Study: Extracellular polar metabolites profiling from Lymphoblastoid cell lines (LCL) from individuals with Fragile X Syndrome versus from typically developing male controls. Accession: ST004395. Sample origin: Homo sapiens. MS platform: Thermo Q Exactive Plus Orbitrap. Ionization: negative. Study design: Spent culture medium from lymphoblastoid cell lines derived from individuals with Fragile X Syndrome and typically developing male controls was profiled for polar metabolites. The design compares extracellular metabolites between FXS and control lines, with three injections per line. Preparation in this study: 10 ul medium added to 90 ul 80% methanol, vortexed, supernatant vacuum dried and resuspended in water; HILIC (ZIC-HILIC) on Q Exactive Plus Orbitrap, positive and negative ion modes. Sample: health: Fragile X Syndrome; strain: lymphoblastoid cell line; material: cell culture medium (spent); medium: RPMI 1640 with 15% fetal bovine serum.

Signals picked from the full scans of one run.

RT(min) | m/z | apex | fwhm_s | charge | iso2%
7.56 | 311.042 | 4.4e4 | 7 | - | -
7.56 | 328.757 | 4.3e4 | 7 | - | -
7.56 | 304.951 | 4.1e4 | 12 | - | -
7.56 | 223.028 | 5.2e4 | 13 | - | -
7.56 | 346.879 | 4.3e4 | 12 | - | -
7.58 | 182.856 | 3.1e5 | 14 | - | -
7.58 | 363.023 | 3.1e5 | 12 | - | -
7.58 | 179.859 | 2.7e5 | 19 | - | -
7.58 | 246.057 | 2.1e5 | 17 | - | -
7.58 | 220.101 | 1.5e5 | 19 | - | -
7.58 | 184.858 | 1.4e5 | 17 | - | -
7.58 | 221.049 | 1.3e5 | 3 | - | -
7.58 | 206.071 | 1.2e5 | 9 | - | -
7.58 | 268.801 | 1.2e5 | 10 | - | -
7.58 | 105.018 | 8.4e4 | 53 | - | -
7.58 | 112.014 | 8.0e4 | 26 | - | -
7.58 | 268.901 | 7.6e4 | 14 | - | -
7.58 | 441.000 | 7.5e4 | 10 | 1 | -
7.58 | 348.927 | 7.2e4 | 13 | - | -
7.58 | 313.041 | 5.2e4 | 14 | - | -
7.58 | 272.795 | 5.2e4 | 14 | - | -
7.58 | 146.865 | 5.2e4 | 10 | - | -
7.58 | 332.916 | 4.3e4 | 13 | - | -
7.58 | 257.240 | 4.2e4 | 4 | - | -
7.59 | 287.912 | 9.6e4 | 13 | - | -
7.61 | 170.828 | 2.9e5 | 19 | - | -
7.61 | 340.927 | 2.6e5 | 13 | - | -
7.61 | 96.921 | 2.3e5 | 19 | - | -
7.61 | 370.140 | 2.2e5 | 10 | - | -
7.61 | 169.830 | 2.0e5 | 20 | - | -
7.61 | 180.855 | 1.9e5 | 16 | - | -
7.61 | 267.035 | 1.8e5 | 13 | - | -
7.61 | 116.034 | 1.7e5 | 25 | - | -
7.61 | 172.957 | 1.1e5 | 16 | - | -
7.61 | 266.804 | 8.7e4 | 14 | - | -
7.61 | 233.924 | 8.5e4 | 14 | - | -
7.61 | 346.891 | 8.2e4 | 14 | - | -
7.61 | 152.871 | 7.5e4 | 9 | - | -
7.61 | 118.000 | 7.2e4 | 9 | - | -
7.61 | 234.921 | 6.7e4 | 12 | - | -
7.61 | 230.061 | 5.6e4 | 17 | 1 | -
7.61 | 406.903 | 4.8e4 | 16 | 1 | -
7.61 | 261.134 | 4.7e4 | 10 | - | -
7.61 | 249.024 | 4.6e4 | 14 | - | -
7.61 | 377.086 | 4.4e4 | 17 | - | -
7.63 | 341.929 | 3.6e5 | 12 | - | -
7.63 | 326.065 | 3.4e5 | 7 | 1 | 38
7.63 | 338.929 | 3.0e5 | 13 | - | -
7.63 | 119.034 | 2.4e5 | 29 | - | -
7.63 | 134.899 | 2.2e5 | 6 | - | -
7.63 | 228.064 | 2.1e5 | 13 | - | -
7.63 | 346.930 | 1.6e5 | 14 | - | -
7.63 | 475.111 | 1.1e5 | 10 | 1 | -
7.63 | 187.097 | 1.1e5 | 35 | - | -
7.63 | 270.798 | 1.0e5 | 13 | - | -
7.63 | 284.126 | 7.7e4 | 9 | - | -
7.63 | 134.843 | 7.5e4 | 14 | - | -
7.63 | 154.873 | 7.4e4 | 13 | - | -
7.63 | 280.104 | 7.3e4 | 10 | - | -
7.63 | 210.842 | 6.4e4 | 13 | - | -
7.63 | 88.996 | 6.2e4 | 14 | - | -
7.63 | 266.039 | 6.1e4 | 13 | - | -
7.63 | 389.019 | 5.7e4 | 4 | - | -
7.63 | 248.581 | 4.6e4 | 6 | - | -
7.63 | 279.089 | 4.3e4 | 12 | - | -
7.63 | 302.953 | 4.0e4 | 14 | - | -
7.63 | 474.114 | 4.8e4 | 12 | - | -
7.63 | 345.926 | 4.7e4 | 14 | - | -
7.63 | 239.115 | 4.0e4 | 16 | - | -
7.65 | 342.927 | 3.1e5 | 13 | - | -
7.65 | 343.928 | 2.7e5 | 13 | - | -
7.65 | 209.066 | 2.4e5 | 19 | - | -
7.65 | 204.800 | 2.3e5 | 20 | - | -
7.65 | 160.841 | 1.6e5 | 24 | - | -
7.65 | 277.051 | 1.4e5 | 16 | - | -
7.65 | 171.831 | 1.3e5 | 14 | - | -
7.65 | 178.050 | 9.9e4 | 33 | - | -
7.65 | 97.057 | 8.8e4 | 17 | - | -
7.65 | 192.066 | 8.6e4 | 7 | - | -
7.65 | 191.019 | 8.3e4 | 22 | - | -
7.65 | 308.952 | 7.1e4 | 13 | - | -
7.65 | 189.861 | 6.9e4 | 17 | - | -
7.65 | 230.067 | 5.4e4 | 19 | - | -
7.65 | 399.131 | 4.8e4 | 17 | 1 | -
7.65 | 263.089 | 4.6e4 | 7 | - | -
7.65 | 343.004 | 4.3e4 | 6 | - | -
7.66 | 306.951 | 4.2e4 | 16 | - | -
7.68 | 236.799 | 2.5e5 | 9 | - | -
7.68 | 134.888 | 2.1e5 | 9 | - | -
7.68 | 169.834 | 2.1e5 | 12 | - | -
7.68 | 232.801 | 1.5e5 | 7 | - | -
7.68 | 88.003 | 1.4e5 | 19 | - | -
7.68 | 158.081 | 9.0e4 | 26 | - | -
7.68 | 235.800 | 8.6e4 | 13 | - | -
7.68 | 238.801 | 8.1e4 | 25 | - | -
7.68 | 108.899 | 6.7e4 | 6 | - | -
7.68 | 260.114 | 6.2e4 | 7 | - | -
7.68 | 341.913 | 4.4e4 | 7 | - | -
7.68 | 471.955 | 4.3e4 | 6 | - | -
7.68 | 131.070 | 4.2e4 | 6 | - | -
7.70 | 197.807 | 4.0e5 | 35 | - | -
7.70 | 195.810 | 3.5e5 | 14 | - | -
7.70 | 154.868 | 2.4e5 | 9 | - | -
7.70 | 199.804 | 2.3e5 | 13 | - | -
7.70 | 157.862 | 1.5e5 | 12 | - | -
7.70 | 156.865 | 1.4e5 | 7 | - | -
7.70 | 134.943 | 8.0e4 | 12 | - | -
7.70 | 134.904 | 5.4e4 | 10 | - | -
7.73 | 71.012 | 3.9e5 | 6 | - | -
7.73 | 189.077 | 3.2e5 | 6 | - | -
7.73 | 162.066 | 3.1e5 | 10 | - | -
7.73 | 198.078 | 2.9e5 | 9 | - | -
7.73 | 144.056 | 2.6e5 | 6 | - | -
7.73 | 160.051 | 2.5e5 | 6 | - | -
7.73 | 213.089 | 2.4e5 | 6 | - | -
7.73 | 173.046 | 2.3e5 | 6 | - | -
7.73 | 201.077 | 2.2e5 | 6 | - | -
7.73 | 216.089 | 2.1e5 | 6 | - | -
7.73 | 214.073 | 2.0e5 | 6 | - | -
7.73 | 196.062 | 1.9e5 | 4 | - | -
7.73 | 116.024 | 1.9e5 | 6 | - | -
7.73 | 210.078 | 1.8e5 | 7 | - | -
7.73 | 183.067 | 1.8e5 | 6 | - | -
7.73 | 185.082 | 1.7e5 | 6 | - | -
7.73 | 164.046 | 1.6e5 | 7 | - | -
7.73 | 212.094 | 1.6e5 | 4 | - | -
7.73 | 190.073 | 1.5e5 | 12 | - | -
7.73 | 174.066 | 1.3e5 | 6 | - | -
7.73 | 191.056 | 1.3e5 | 17 | - | -
7.73 | 119.060 | 1.3e5 | 6 | - | -
7.73 | 158.071 | 1.2e5 | 4 | - | -
7.73 | 108.055 | 1.2e5 | 13 | - | -
7.73 | 200.093 | 1.2e5 | 9 | - | -
7.73 | 199.062 | 1.1e5 | 4 | - | -
7.73 | 166.061 | 1.1e5 | 14 | - | -
7.73 | 191.093 | 1.1e5 | 10 | - | -
7.73 | 155.035 | 1.1e5 | 4 | - | -
7.73 | 226.073 | 1.0e5 | 3 | - | -
7.73 | 255.100 | 1.0e5 | 6 | - | -
7.73 | 165.077 | 1.0e5 | 12 | - | -
7.73 | 142.040 | 1.0e5 | 6 | - | -
7.73 | 223.073 | 9.8e4 | 4 | - | -
7.73 | 178.061 | 9.7e4 | 6 | - | -
7.73 | 134.071 | 9.2e4 | 10 | - | -
7.73 | 169.051 | 9.1e4 | 6 | - | -
7.73 | 152.045 | 9.1e4 | 17 | - | -
7.73 | 162.077 | 9.1e4 | 9 | - | -
7.73 | 151.873 | 8.8e4 | 9 | - | -
7.73 | 193.072 | 8.8e4 | 9 | - | -
7.73 | 200.057 | 8.7e4 | 10 | - | -
7.73 | 158.035 | 8.6e4 | 4 | - | -
7.73 | 224.094 | 8.3e4 | 4 | - | -
7.73 | 182.046 | 8.2e4 | 6 | - | -
7.73 | 128.870 | 7.8e4 | 9 | - | -
7.73 | 213.078 | 7.8e4 | 10 | - | -
7.73 | 176.046 | 7.7e4 | 6 | - | -
7.73 | 139.050 | 7.6e4 | 12 | - | -
7.73 | 151.050 | 6.8e4 | 14 | - | -
7.73 | 123.044 | 6.2e4 | 17 | - | -
7.73 | 172.051 | 6.1e4 | 7 | - | -
7.73 | 162.030 | 6.0e4 | 6 | - | -
7.73 | 143.915 | 5.8e4 | 16 | - | -
7.73 | 278.116 | 5.8e4 | 4 | - | -
7.73 | 176.082 | 5.6e4 | 6 | - | -
7.73 | 135.019 | 5.5e4 | 10 | - | -
7.73 | 96.984 | 5.2e4 | 19 | - | -
7.73 | 239.069 | 4.8e4 | 4 | - | -
7.73 | 281.116 | 4.6e4 | 4 | - | -
7.73 | 253.121 | 4.3e4 | 6 | - | -
7.73 | 239.030 | 4.3e4 | 9 | - | -
7.73 | 226.109 | 4.3e4 | 4 | - | -
7.73 | 226.084 | 4.3e4 | 4 | - | -
7.73 | 160.892 | 4.3e4 | 26 | - | -
7.73 | 227.069 | 4.3e4 | 6 | - | -
7.73 | 271.095 | 4.1e4 | 4 | - | -
7.73 | 218.104 | 4.0e4 | 6 | - | -
7.73 | 270.111 | 4.0e4 | 4 | - | -
7.75 | 280.997 | 1.5e5 | 17 | 1 | -
7.75 | 180.988 | 9.0e4 | 39 | - | -
7.75 | 257.819 | 7.1e4 | 4 | - | -
7.75 | 255.822 | 6.8e4 | 4 | - | -
7.75 | 103.039 | 6.7e4 | 32 | - | -
7.75 | 297.244 | 4.3e4 | 54 | - | -
7.75 | 238.870 | 4.2e4 | 9 | 1 | -
7.75 | 298.070 | 1.2e5 | 7 | 1 | 35
7.75 | 306.994 | 5.0e4 | 6 | - | -
7.77 | 135.044 | 1.1e5 | 59 | - | -
7.77 | 293.010 | 9.8e4 | 11 | - | -
7.77 | 203.053 | 7.1e4 | 9 | - | -
7.77 | 192.066 | 5.2e4 | 17 | - | -
7.77 | 146.024 | 4.5e4 | 26 | - | -
7.80 | 368.125 | 3.8e5 | 7 | - | -
7.80 | 131.034 | 3.1e5 | 12 | - | -
7.80 | 85.998 | 1.4e5 | 34 | - | -
7.80 | 135.970 | 1.2e5 | 127 | - | -
7.80 | 146.965 | 9.3e4 | 10 | - | -
7.80 | 244.067 | 9.1e4 | 6 | - | -
7.80 | 239.077 | 7.3e4 | 21 | - | -
7.80 | 260.980 | 6.3e4 | 10 | - | -
7.80 | 176.009 | 5.5e4 | 7 | - | -
7.80 | 203.103 | 5.2e4 | 13 | - | -
7.80 | 158.126 | 4.8e4 | 13 | - | -
7.80 | 185.118 | 4.5e4 | 14 | - | -
7.80 | 111.044 | 4.1e4 | 9 | - | -
7.80 | 397.116 | 7.3e4 | 10 | 1 | -
7.82 | 125.023 | 2.6e5 | 7 | - | -
7.82 | 90.922 | 9.0e4 | 29 | - | -
7.82 | 94.003 | 8.9e4 | 9 | - | -
7.82 | 302.073 | 8.5e4 | 10 | - | -
7.82 | 160.062 | 7.9e4 | 14 | - | -
7.82 | 100.984 | 7.9e4 | 37 | - | -
7.82 | 91.930 | 6.9e4 | 23 | - | -
7.82 | 192.911 | 6.3e4 | 13 | - | -
7.82 | 269.212 | 6.3e4 | 23 | - | -
7.82 | 258.982 | 5.9e4 | 13 | - | -
7.82 | 90.970 | 5.6e4 | 7 | - | -
7.82 | 246.922 | 5.6e4 | 10 | - | -
7.82 | 128.071 | 5.5e4 | 20 | - | -
7.82 | 132.019 | 5.3e4 | 6 | - | -
7.82 | 115.014 | 5.1e4 | 6 | - | -
7.82 | 138.019 | 5.0e4 | 12 | - | -
7.82 | 74.991 | 4.1e4 | 10 | - | -
7.82 | 116.923 | 4.1e4 | 6 | - | -
7.85 | 245.125 | 1.1e5 | 18 | 1 | -
7.85 | 184.960 | 5.7e4 | 24 | - | -
7.85 | 94.037 | 4.9e4 | 12 | - | -
7.85 | 86.032 | 4.3e4 | 6 | - | -
7.87 | 259.091 | 1.6e5 | 10 | 1 | -
7.87 | 147.040 | 1.2e5 | 10 | - | -
7.89 | 83.012 | 1.9e5 | 12 | - | -
7.89 | 200.053 | 9.9e4 | 10 | - | -
7.89 | 141.016 | 8.0e4 | 29 | - | -
7.89 | 217.037 | 7.3e4 | 23 | - | -
7.89 | 277.074 | 5.0e4 | 32 | - | -
7.89 | 110.999 | 4.4e4 | 6 | - | -
7.89 | 233.992 | 4.1e4 | 12 | - | -
7.89 | 293.029 | 4.0e4 | 9 | - | -
7.92 | 90.932 | 2.4e5 | 36 | - | -
7.92 | 194.049 | 1.8e5 | 13 | - | -
7.92 | 427.126 | 1.0e5 | 16 | - | -
7.92 | 72.008 | 9.1e4 | 20 | - | -
7.92 | 296.966 | 7.4e4 | 26 | - | -
7.92 | 153.016 | 7.4e4 | 23 | - | -
7.92 | 84.950 | 5.5e4 | 6 | - | -
7.92 | 323.079 | 5.2e4 | 37 | - | -
7.92 | 185.111 | 5.2e4 | 14 | - | -
7.92 | 193.035 | 5.2e4 | 16 | - | -
7.92 | 203.028 | 4.9e4 | 10 | - | -
7.92 | 219.175 | 4.9e4 | 17 | - | -
7.92 | 140.071 | 4.8e4 | 6 | - | -
7.92 | 78.958 | 4.6e4 | 6 | - | -
7.92 | 246.099 | 4.2e4 | 4 | - | -
7.94 | 339.200 | 1.5e5 | 33 | - | -
7.94 | 139.983 | 1.4e5 | 17 | - | -
7.94 | 271.091 | 1.3e5 | 7 | - | -
7.94 | 92.928 | 9.6e4 | 20 | - | -
7.97 | 194.045 | 2.5e5 | 13 | - | -
7.97 | 118.926 | 2.2e5 | 34 | - | -
7.97 | 306.100 | 1.2e5 | 10 | - | -
7.97 | 282.034 | 9.7e4 | 21 | - | -
7.97 | 307.084 | 9.3e4 | 29 | - | -
7.97 | 231.006 | 4.9e4 | 6 | - | -
7.97 | 353.090 | 2.1e5 | 11 | - | -
7.97 | 352.093 | 6.1e4 | 13 | - | -
7.99 | 105.045 | 3.8e5 | 17 | - | -
7.99 | 150.066 | 3.8e5 | 16 | - | -
7.99 | 283.030 | 3.7e5 | 23 | 1 | 3
7.99 | 187.062 | 3.1e5 | 14 | - | -
7.99 | 144.056 | 2.9e5 | 14 | - | -
7.99 | 160.051 | 2.4e5 | 16 | - | -
7.99 | 173.082 | 2.2e5 | 17 | - | -
7.99 | 146.071 | 2.2e5 | 16 | - | -
7.99 | 149.045 | 2.2e5 | 26 | - | -
7.99 | 190.073 | 2.1e5 | 14 | - | -
7.99 | 184.062 | 2.0e5 | 16 | - | -
7.99 | 213.089 | 2.0e5 | 16 | - | -
7.99 | 201.077 | 1.9e5 | 13 | - | -
7.99 | 214.073 | 1.6e5 | 14 | - | -
7.99 | 135.055 | 1.6e5 | 13 | - | -
7.99 | 138.066 | 1.5e5 | 16 | - | -
7.99 | 183.067 | 1.5e5 | 13 | - | -
7.99 | 203.093 | 1.3e5 | 16 | - | -
7.99 | 150.030 | 1.3e5 | 16 | - | -
7.99 | 158.071 | 1.2e5 | 11 | - | -
7.99 | 155.035 | 1.2e5 | 13 | - | -
7.99 | 211.073 | 1.2e5 | 13 | - | -
7.99 | 217.119 | 1.2e5 | 11 | - | -
7.99 | 237.089 | 1.2e5 | 6 | - | -
7.99 | 199.073 | 1.1e5 | 16 | - | -
7.99 | 174.078 | 9.8e4 | 14 | - | -
7.99 | 300.039 | 9.2e4 | 34 | - | -
7.99 | 243.100 | 9.2e4 | 4 | - | -
7.99 | 178.061 | 8.7e4 | 14 | - | -
7.99 | 172.051 | 8.6e4 | 7 | - | -
7.99 | 223.073 | 7.4e4 | 13 | - | -
7.99 | 140.045 | 6.5e4 | 16 | - | -
7.99 | 156.066 | 6.0e4 | 11 | - | -
7.99 | 271.102 | 6.0e4 | 7 | - | -
7.99 | 224.094 | 5.7e4 | 7 | - | -
7.99 | 135.019 | 5.6e4 | 6 | - | -
7.99 | 232.083 | 5.4e4 | 23 | - | -
7.99 | 257.116 | 5.4e4 | 9 | - | -
7.99 | 269.116 | 5.2e4 | 4 | - | -
7.99 | 345.563 | 4.9e4 | 11 | - | -
7.99 | 117.045 | 4.9e4 | 7 | - | -
7.99 | 215.056 | 4.8e4 | 7 | - | -
7.99 | 220.083 | 4.8e4 | 6 | - | -
7.99 | 266.116 | 4.3e4 | 4 | - | -
8.01 | 114.933 | 3.7e5 | 34 | - | -
8.01 | 487.000 | 3.2e5 | 26 | - | -
8.01 | 175.062 | 3.1e5 | 17 | - | -
8.01 | 123.055 | 3.0e5 | 32 | - | -
8.01 | 202.073 | 2.3e5 | 16 | - | -
8.01 | 146.035 | 2.1e5 | 13 | - | -
8.01 | 212.053 | 2.0e5 | 17 | - | -
8.01 | 210.078 | 1.8e5 | 16 | - | -
8.01 | 158.046 | 1.7e5 | 16 | - | -
8.01 | 174.066 | 1.5e5 | 11 | - | -
8.01 | 283.091 | 1.5e5 | 10 | - | -
8.01 | 133.040 | 1.5e5 | 16 | - | -
8.01 | 317.025 | 1.5e5 | 14 | 1 | -
8.01 | 228.089 | 1.4e5 | 13 | - | -
8.01 | 200.093 | 1.4e5 | 14 | - | -
8.01 | 111.055 | 1.3e5 | 29 | - | -
8.01 | 134.071 | 1.2e5 | 13 | - | -
8.01 | 463.094 | 1.1e5 | 20 | - | -
8.01 | 147.029 | 9.6e4 | 14 | - | -
8.01 | 158.035 | 8.7e4 | 14 | - | -
8.01 | 164.082 | 7.6e4 | 14 | - | -
8.01 | 217.083 | 7.3e4 | 10 | - | -
8.01 | 150.055 | 7.1e4 | 11 | - | -
8.01 | 383.065 | 6.7e4 | 24 | - | -
8.01 | 162.030 | 6.6e4 | 7 | - | -
8.01 | 118.003 | 6.2e4 | 10 | - | -
8.01 | 230.012 | 5.9e4 | 10 | - | -
8.01 | 218.104 | 5.7e4 | 6 | - | -
8.01 | 201.089 | 5.7e4 | 6 | - | -
8.01 | 222.078 | 5.6e4 | 6 | - | -
8.01 | 115.002 | 5.4e4 | 20 | - | -
8.01 | 147.055 | 4.6e4 | 6 | - | -
8.01 | 221.067 | 4.2e4 | 16 | - | -
8.02 | 224.053 | 9.2e4 | 10 | - | -
8.04 | 176.071 | 7.4e4 | 39 | - | -
8.04 | 356.959 | 7.3e4 | 24 | - | -
8.04 | 277.033 | 5.3e4 | 7 | - | -
8.04 | 304.016 | 4.3e4 | 7 | - | -
8.06 | 261.979 | 1.6e5 | 26 | - | -
8.06 | 151.983 | 1.4e5 | 17 | - | -
8.06 | 82.953 | 1.1e5 | 31 | - | -
8.06 | 144.066 | 9.4e4 | 31 | - | -
8.06 | 238.127 | 7.6e4 | 26 | - | -
8.06 | 172.957 | 6.7e4 | 29 | - | -
8.06 | 221.012 | 4.3e4 | 9 | - | -
8.07 | 283.102 | 1.6e5 | 9 | 1 | -
8.07 | 489.002 | 1.5e5 | 24 | 1 | -
8.07 | 326.188 | 1.3e5 | 29 | 1 | -
8.07 | 334.126 | 8.5e4 | 13 | - | -
8.09 | 108.019 | 3.0e5 | 13 | - | -
8.09 | 220.101 | 2.9e5 | 25 | 1 | -
8.09 | 172.062 | 2.9e5 | 16 | - | -
8.09 | 82.040 | 2.8e5 | 17 | - | -
8.09 | 162.076 | 2.4e5 | 13 | - | -
8.09 | 121.040 | 2.4e5 | 17 | - | -
8.09 | 484.999 | 2.4e5 | 24 | - | -
8.09 | 110.035 | 2.1e5 | 16 | - | -
8.09 | 359.120 | 1.9e5 | 25 | - | -
8.09 | 119.024 | 1.8e5 | 16 | - | -
8.09 | 318.096 | 1.8e5 | 11 | - | -
8.09 | 361.007 | 1.5e5 | 31 | - | -
8.09 | 283.114 | 1.4e5 | 7 | - | -
8.09 | 169.097 | 1.4e5 | 24 | - | -
8.09 | 297.153 | 1.1e5 | 32 | - | -
8.09 | 120.019 | 1.1e5 | 14 | - | -
8.09 | 142.050 | 1.0e5 | 64 | - | -
8.09 | 169.051 | 1.0e5 | 14 | - | -
8.09 | 72.016 | 9.3e4 | 27 | - | -
8.09 | 229.987 | 8.2e4 | 13 | - | -
8.09 | 132.019 | 7.8e4 | 6 | - | -
8.09 | 151.050 | 7.7e4 | 6 | - | -
8.09 | 103.998 | 7.3e4 | 29 | - | -
8.09 | 104.024 | 7.0e4 | 6 | - | -
8.09 | 135.019 | 6.8e4 | 6 | - | -
8.09 | 76.003 | 6.4e4 | 9 | - | -
8.09 | 142.040 | 6.1e4 | 14 | - | -
8.09 | 349.162 | 5.3e4 | 20 | - | -
8.09 | 425.034 | 5.3e4 | 17 | - | -
8.09 | 231.088 | 5.2e4 | 4 | - | -
8.09 | 571.230 | 4.3e4 | 6 | - | -
8.09 | 170.042 | 4.3e4 | 9 | - | -
8.09 | 221.154 | 4.0e4 | 7 | - | -
8.09 | 482.999 | 1.3e5 | 25 | - | -
8.09 | 387.165 | 5.6e4 | 8 | - | -
8.09 | 341.040 | 4.9e4 | 10 | - | -
8.11 | 546.173 | 4.0e5 | 17 | - | -
8.11 | 211.082 | 3.3e5 | 11 | - | -
8.11 | 81.044 | 3.3e5 | 72 | - | -
8.11 | 107.024 | 3.0e5 | 13 | - | -
8.11 | 86.023 | 2.9e5 | 115 | - | -
8.11 | 124.050 | 2.7e5 | 17 | - | -
8.11 | 93.008 | 2.3e5 | 17 | - | -
